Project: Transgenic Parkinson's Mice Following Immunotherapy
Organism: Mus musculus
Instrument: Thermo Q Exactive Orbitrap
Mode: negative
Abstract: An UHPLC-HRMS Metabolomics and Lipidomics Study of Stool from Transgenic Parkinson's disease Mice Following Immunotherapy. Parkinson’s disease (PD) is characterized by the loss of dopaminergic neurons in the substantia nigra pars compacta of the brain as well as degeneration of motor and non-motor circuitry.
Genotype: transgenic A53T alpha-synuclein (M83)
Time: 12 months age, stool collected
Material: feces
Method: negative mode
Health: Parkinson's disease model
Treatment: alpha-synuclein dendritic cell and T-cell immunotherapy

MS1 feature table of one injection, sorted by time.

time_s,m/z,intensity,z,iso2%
438,384.855,3.0e4,-,-
438,520.781,2.3e4,-,-
438,227.013,1.7e4,-,-
438,1352.736,1.9e4,-,-
438,723.802,1.5e4,-,-
439,210.916,6.9e4,-,-
439,214.909,4.7e4,-,-
439,812.808,1.5e4,-,-
439,699.521,1.5e4,-,-
439,1472.735,6.1e4,1,-
439,1366.714,1.6e4,-,-
439,918.806,1.5e4,-,-
439,384.826,1.4e4,-,-
440,1116.752,1.9e4,-,-
440,1268.772,1.5e4,-,-
440,806.810,1.4e4,-,-
440,1608.708,3.3e4,-,-
440,767.507,2.8e4,1,-
440,588.824,1.6e4,-,-
440,1202.791,1.6e4,-,-
441,1195.772,2.7e4,-,-
441,542.855,2.3e4,-,-
441,1602.693,1.5e4,-,-
441,248.912,1.5e4,-,-
441,866.793,1.4e4,-,-
441,288.900,1.4e4,-,-
441,1210.744,1.7e4,-,-
441,1744.685,1.7e4,-,-
442,704.487,3.3e4,-,-
442,351.844,1.7e4,-,-
442,226.990,2.8e4,-,-
443,758.543,5.2e4,1,-
443,226.969,2.2e4,-,-
443,228.906,2.5e4,-,-
443,735.845,1.7e4,-,-
443,249.006,3.0e4,-,-
443,248.996,2.6e4,-,-
443,1088.744,1.8e4,-,-
443,1126.781,1.5e4,-,-
444,1331.749,1.8e4,-,-
444,326.187,1.5e4,-,-
444,605.849,1.4e4,-,-
444,656.811,1.4e4,-,-
444,552.236,1.7e4,-,-
445,365.343,2.0e4,-,-
445,598.853,1.8e4,-,-
445,1132.798,1.8e4,-,-
445,1100.782,1.6e4,-,-
445,624.117,1.5e4,-,-
445,298.957,1.5e4,-,-
445,249.000,4.0e4,-,-
445,579.500,3.7e4,-,-
445,521.030,2.9e4,-,-
445,484.861,2.4e4,-,-
445,906.842,2.1e4,-,-
445,597.846,1.8e4,-,-
446,520.877,5.4e4,-,-
446,734.830,2.1e4,-,-
446,1188.753,1.8e4,-,-
446,714.048,1.4e4,-,-
446,757.025,1.4e4,-,-
446,632.108,1.4e4,-,-
446,339.327,3.5e4,-,-
446,800.823,2.5e4,-,-
446,817.085,2.3e4,-,-
446,707.494,1.8e4,-,-
446,982.531,1.8e4,-,-
446,1060.797,1.7e4,-,-
446,815.088,1.7e4,-,-
446,656.960,1.6e4,-,-
446,636.042,1.5e4,-,-
446,358.109,1.5e4,-,-
446,559.124,1.5e4,-,-
447,732.562,6.8e4,1,-
447,484.250,3.4e4,-,-
447,936.794,1.8e4,-,-
447,659.893,1.7e4,-,-
447,646.126,1.7e4,-,-
447,811.811,1.6e4,-,-
447,647.055,1.6e4,-,-
447,592.154,1.4e4,-,-
447,838.850,2.0e4,-,-
447,439.252,1.9e4,-,-
447,628.113,1.7e4,-,-
447,210.884,1.6e4,-,-
447,593.087,1.5e4,-,-
447,848.814,1.4e4,-,-
447,856.457,3.3e4,1,-
447,834.475,2.4e4,-,-
447,567.052,2.0e4,-,-
447,806.808,1.9e4,-,-
447,771.868,1.9e4,-,-
447,700.032,1.9e4,-,-
447,699.122,1.6e4,-,-
447,695.508,1.6e4,-,-
447,642.129,1.6e4,-,-
447,992.434,1.6e4,-,-
447,573.139,1.5e4,-,-
447,595.149,1.5e4,-,-
447,645.056,1.4e4,-,-
447,779.130,1.4e4,-,-
448,520.846,2.3e4,-,-
448,656.839,2.2e4,-,-
448,701.120,2.0e4,-,-
448,770.111,1.9e4,-,-
448,569.047,1.8e4,-,-
448,662.076,1.8e4,-,-
448,367.907,1.7e4,-,-
448,667.159,1.7e4,-,-
448,793.046,1.5e4,-,-
448,672.482,3.0e4,1,-
448,649.148,1.7e4,-,-
448,288.900,1.4e4,-,-
448,825.010,1.4e4,-,-
449,629.043,1.9e4,-,-
449,555.190,1.7e4,-,-
449,688.171,1.6e4,-,-
449,940.792,1.9e4,-,-
449,617.090,1.4e4,-,-
449,684.177,1.4e4,-,-
450,417.338,3.6e4,-,-
450,532.339,2.6e4,-,-
450,351.844,1.4e4,-,-
450,701.185,1.4e4,-,-
450,418.344,2.2e4,-,-
450,736.789,1.8e4,-,-
450,819.081,1.7e4,-,-
450,812.808,1.5e4,-,-
450,866.793,1.4e4,-,-
451,537.885,1.7e4,-,-
451,636.890,1.7e4,-,-
451,520.835,1.6e4,-,-
451,384.887,1.5e4,-,-
451,248.935,2.3e4,-,-
451,738.458,1.4e4,-,-
451,640.840,1.4e4,-,-
451,520.799,3.2e4,-,-
451,639.496,3.1e4,1,-
451,249.003,3.1e4,-,-
451,248.994,3.0e4,-,-
451,384.862,2.9e4,-,-
451,828.547,2.4e4,-,-
451,316.874,1.7e4,-,-
452,521.020,2.1e4,-,-
453,689.523,1.4e4,-,-
453,692.509,3.3e4,1,-
453,376.069,1.8e4,-,-
453,406.880,1.5e4,-,-
454,624.521,1.8e4,-,-
454,390.892,1.4e4,-,-
454,830.562,1.5e4,-,-
454,762.573,6.9e4,1,-
454,706.491,4.5e4,1,-
454,226.969,1.9e4,-,-
454,384.999,1.8e4,-,-
454,521.010,1.6e4,-,-
455,772.802,1.4e4,-,-
455,678.831,1.4e4,-,-
455,1100.780,1.4e4,-,-
455,468.897,1.4e4,-,-
455,591.463,2.0e4,-,-
455,384.991,1.4e4,-,-
456,1466.719,3.2e4,-,-
456,934.788,1.4e4,-,-
456,1744.683,1.8e4,-,-
456,323.901,1.4e4,-,-
457,397.369,3.2e4,-,-
457,1258.743,2.0e4,-,-
457,543.441,1.9e4,-,-
457,586.505,1.8e4,-,-
457,654.494,3.8e4,1,-
457,587.392,1.5e4,-,-
458,1331.748,1.6e4,-,-
458,964.805,1.7e4,-,-
458,896.819,1.4e4,-,-
459,374.906,1.4e4,-,-
459,385.013,3.4e4,-,-
459,656.931,2.4e4,-,-
459,988.794,2.0e4,-,-
460,249.000,4.3e4,-,-
460,248.916,3.2e4,-,-
460,521.031,3.0e4,-,-
460,664.477,5.6e4,1,-
460,737.144,3.2e4,-,-
460,734.153,2.1e4,-,-
460,776.815,1.6e4,-,-
460,816.556,1.6e4,-,-
460,248.935,1.5e4,-,-
460,779.129,1.5e4,-,-
460,768.113,1.4e4,-,-
460,663.845,1.4e4,-,-
461,739.141,1.4e4,-,-
461,642.129,1.7e4,-,-
461,603.168,5.0e4,1,-
461,587.157,3.4e4,-,-
461,593.147,2.8e4,-,-
461,629.043,2.6e4,-,-
461,535.088,2.3e4,-,-
461,647.055,2.1e4,-,-
461,699.122,2.0e4,-,-
461,631.200,1.9e4,-,-
461,555.190,1.8e4,-,-
461,655.080,1.7e4,-,-
461,339.234,1.6e4,-,-
461,668.067,1.6e4,-,-
461,617.090,1.5e4,-,-
461,632.108,1.5e4,-,-
461,646.127,1.4e4,-,-
461,596.088,1.4e4,-,-
462,683.174,4.7e4,-,-
462,597.080,4.6e4,1,94
462,659.073,3.8e4,-,-
462,749.572,3.5e4,-,-
462,665.161,3.1e4,-,-
462,815.554,3.0e4,-,-
462,667.159,2.9e4,-,-
462,596.490,2.8e4,-,-
462,637.196,2.8e4,-,-
462,673.090,2.7e4,-,-
462,671.091,2.6e4,-,-
462,685.108,2.6e4,-,-
462,573.139,2.2e4,-,-
462,565.114,1.9e4,-,-
462,952.236,1.8e4,-,-
462,639.191,1.7e4,-,-
462,715.135,1.7e4,-,-
462,703.182,1.7e4,-,-
462,636.042,1.7e4,-,-
462,633.197,1.6e4,-,-
462,531.094,1.6e4,-,-
462,656.839,1.6e4,-,-
462,583.065,1.4e4,-,-
462,623.114,6.7e4,1,88
462,589.153,6.5e4,1,83
462,733.149,6.3e4,-,-
462,735.146,5.9e4,1,-
462,561.121,4.0e4,1,92
462,621.181,3.3e4,-,-
462,1019.222,3.3e4,1,83
462,731.151,3.2e4,-,-
462,577.134,2.8e4,-,-
462,621.118,2.7e4,-,-
462,635.132,2.5e4,-,-
462,701.120,2.2e4,-,-
462,593.087,2.0e4,-,-
462,751.159,1.9e4,-,-
462,693.035,1.8e4,-,-
462,609.164,1.8e4,-,-
462,607.103,1.8e4,-,-
462,819.081,1.7e4,-,-
463,637.130,4.8e4,1,98
463,595.083,4.8e4,-,-
463,651.146,4.8e4,1,88
463,617.184,4.3e4,1,84
463,609.098,3.9e4,-,-
463,657.076,3.8e4,-,-
463,749.161,3.7e4,-,-
463,611.096,3.6e4,-,-
463,783.123,3.3e4,1,73
463,575.136,3.3e4,-,-
463,601.172,2.8e4,-,-
463,569.047,2.6e4,-,-
463,613.094,2.6e4,-,-
463,645.056,2.4e4,-,-
463,559.124,2.2e4,-,-
463,649.148,2.1e4,-,-
463,662.076,1.8e4,-,-
463,571.046,1.7e4,-,-
463,745.168,1.7e4,-,-
463,797.139,1.7e4,-,-
463,795.140,1.6e4,-,-
463,569.208,1.5e4,-,-
463,601.012,1.4e4,-,-
463,249.001,4.7e4,-,-
463,248.921,4.1e4,-,-
463,605.166,4.0e4,-,-
463,616.496,3.6e4,1,-
463,385.016,3.5e4,-,-
463,701.185,3.3e4,-,-
463,567.052,3.3e4,-,-
463,384.860,3.2e4,-,-
463,747.164,3.2e4,-,-
463,689.165,3.1e4,-,-
463,521.035,2.9e4,-,-
463,635.197,2.6e4,-,-
463,615.188,2.4e4,-,-
463,714.551,1.9e4,-,-
463,951.234,1.8e4,-,-
463,628.114,1.8e4,-,-
463,643.059,1.6e4,-,-
463,565.054,1.6e4,-,-
463,603.010,1.6e4,-,-
463,595.149,1.5e4,-,-
464,828.547,3.8e4,1,-
464,781.126,3.2e4,-,-
464,533.089,2.7e4,-,-
464,631.041,2.4e4,-,-
464,697.191,2.4e4,-,-
464,262.075,2.0e4,-,-
464,684.177,1.7e4,-,-
464,691.037,1.4e4,-,-
464,630.113,1.8e4,-,-
464,667.002,1.8e4,-,-
464,698.034,1.6e4,-,-
464,605.071,1.5e4,-,-
464,770.111,1.8e4,-,-
465,629.516,6.0e4,1,-
465,699.188,3.8e4,1,-
465,455.375,2.6e4,-,-
465,675.522,1.5e4,-,-
465,653.513,2.7e4,-,-
465,743.509,2.0e4,-,-
465,248.915,1.6e4,-,-
465,703.024,1.5e4,-,-
466,684.503,5.1e4,1,-
466,669.063,1.5e4,-,-
466,757.025,1.4e4,-,-
466,616.518,2.6e4,1,-
466,249.005,2.5e4,-,-
467,1122.770,3.5e4,-,-
467,1466.719,3.1e4,-,-
467,988.794,2.3e4,-,-
468,1088.746,1.5e4,-,-
468,248.935,2.2e4,-,-
468,520.788,1.8e4,-,-
468,715.846,1.4e4,-,-
468,1602.693,1.4e4,-,-
469,1744.684,2.1e4,-,-
469,520.834,1.9e4,-,-
469,1116.753,1.9e4,-,-
469,1331.748,1.7e4,-,-
469,591.463,1.4e4,-,-
469,273.827,1.4e4,-,-
469,326.896,2.8e4,-,-
469,1352.737,2.0e4,-,-
470,792.785,1.8e4,-,-
470,659.893,1.7e4,-,-
470,597.846,1.5e4,-,-
470,735.845,1.5e4,-,-
470,724.802,1.4e4,-,-
470,1124.769,1.4e4,-,-
470,363.942,1.4e4,-,-
470,493.463,2.5e4,-,-
470,404.881,1.8e4,-,-
470,809.806,1.5e4,-,-
471,798.451,3.5e4,1,-
471,248.926,3.2e4,-,-
471,656.931,2.7e4,-,-
471,701.537,2.3e4,-,-
471,560.350,1.4e4,-,-
471,776.471,3.8e4,1,-
471,1608.708,3.6e4,-,-
471,730.465,2.9e4,1,-
471,934.427,2.3e4,-,-
471,538.883,2.1e4,-,-
471,1070.400,1.6e4,-,-
471,697.092,1.5e4,-,-
471,866.794,1.5e4,-,-
471,769.524,2.9e4,1,-
471,382.912,1.4e4,-,-
472,1472.735,6.8e4,1,-
472,559.346,3.6e4,-,-
472,1216.760,3.3e4,-,-
472,248.992,2.9e4,-,-
472,792.800,2.5e4,-,-
472,384.997,2.3e4,-,-
472,521.008,2.1e4,-,-
472,248.935,1.6e4,-,-
472,656.811,1.5e4,-,-
472,316.874,1.4e4,-,-
473,1080.783,5.8e4,-,-
473,248.916,3.0e4,-,-
473,1013.812,1.7e4,-,-
473,598.506,4.4e4,1,-
473,491.360,4.1e4,1,-
473,744.564,3.7e4,1,-
473,520.846,2.0e4,-,-
473,674.498,1.7e4,-,-
473,961.612,3.9e4,1,-
474,986.795,5.3e4,-,-
474,248.996,3.9e4,-,-
474,545.346,3.7e4,1,-
474,431.353,2.2e4,-,-
474,1100.781,1.6e4,-,-
474,636.829,1.5e4,-,-
475,1330.743,6.7e4,-,-
475,1132.798,2.2e4,-,-
475,851.821,1.4e4,-,-
475,705.556,1.4e4,-,-
475,227.014,1.4e4,-,-
476,248.926,2.3e4,-,-
476,384.998,1.4e4,-,-
476,1394.720,1.4e4,-,-
477,651.145,1.5e4,-,-
478,656.931,2.3e4,-,-
478,747.518,1.7e4,-,-
478,520.986,1.5e4,-,-
478,411.385,4.2e4,1,-
478,809.538,1.4e4,-,-
478,830.563,1.8e4,-,-
